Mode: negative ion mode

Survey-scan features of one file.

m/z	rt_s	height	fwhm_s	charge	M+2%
223.799	1057	8.9e1	3	-	-
123.902	1057	8.9e1	5	-	-
711.527	1059	6.7e1	10	-	-
199.850	1059	6.5e1	16	-	-
899.673	1059	7.3e1	11	-	-
944.738	1060	7.1e1	7	-	-
697.480	1061	1.7e3	5	1	15
719.471	1061	1.1e2	5	1	-
929.704	1062	9.0e1	7	-	-
897.673	1063	9.0e1	14	-	-
930.704	1063	8.9e1	9	-	-
135.895	1063	8.8e1	47	-	-
902.685	1063	2.7e2	43	-	-
405.271	1063	9.0e1	6	-	-
944.723	1063	6.6e1	5	-	-
613.426	1064	1.4e2	5	-	-
614.437	1064	6.5e1	7	-	-
977.699	1065	1.1e2	27	-	-
684.511	1065	1.2e2	10	-	-
197.808	1065	8.0e1	5	-	-
134.890	1066	4.3e2	55	-	-
136.890	1066	2.2e2	47	-	-
903.688	1066	1.4e2	19	-	-
1119.833	1066	1.2e2	15	1	58
263.164	1066	8.0e1	4	1	-
573.433	1066	7.7e1	13	-	-
887.687	1067	5.0e2	8	1	28
324.756	1069	9.2e2	2	-	-
144.903	1069	5.2e2	2	-	-
114.938	1069	1.7e2	2	-	-
137.875	1069	1.1e2	2	-	-
139.872	1069	7.9e1	3	-	-
147.902	1069	6.5e1	3	-	-
172.825	1070	1.1e3	2	-	-
168.831	1070	9.1e2	2	-	-
174.827	1070	6.2e2	3	-	-
314.738	1070	1.3e2	8	-	-
171.836	1070	8.6e1	4	-	-
316.735	1070	2.1e2	2	-	-
125.873	1071	1.7e2	9	-	-
116.926	1071	1.6e2	5	-	-
127.870	1071	1.5e2	7	-	-
141.868	1071	1.3e2	2	-	-
206.828	1071	7.1e1	2	-	-
163.846	1071	7.7e1	7	-	-
160.830	1072	1.0e3	2	-	-
164.832	1072	5.5e2	3	-	-
201.801	1072	3.0e2	4	-	-
269.737	1072	1.0e2	4	-	-
166.834	1072	9.7e1	4	-	-
241.796	1072	9.7e1	6	-	-
196.814	1072	7.6e1	3	-	-
161.848	1072	7.5e1	5	-	-
193.816	1072	1.7e2	3	-	-
158.846	1072	1.6e2	2	-	-
198.812	1072	8.0e1	3	-	-
267.744	1073	8.8e1	4	-	-
279.763	1074	7.2e1	3	-	-
128.878	1075	7.5e1	6	-	-
126.882	1076	1.0e2	9	-	-
134.879	1077	7.1e1	5	-	-
136.907	1077	6.6e1	6	-	-
170.831	1078	9.9e1	4	-	-
136.910	1078	6.7e1	10	-	-
180.902	1079	7.8e1	5	-	-
263.865	1080	9.4e1	7	-	-
180.898	1080	8.0e1	10	-	-
262.855	1080	7.1e1	7	-	-
262.859	1081	8.0e1	13	-	-
570.705	1081	6.6e1	7	-	-
217.860	1081	7.3e1	12	-	-
173.870	1081	7.0e1	21	-	-
102.948	1082	1.2e2	26	-	-
307.855	1082	8.7e1	7	-	-
146.937	1082	8.1e1	20	-	-
190.927	1083	1.1e2	15	-	-
263.867	1084	7.5e1	10	-	-
190.929	1087	7.9e1	6	-	-
307.852	1087	6.6e1	8	-	-
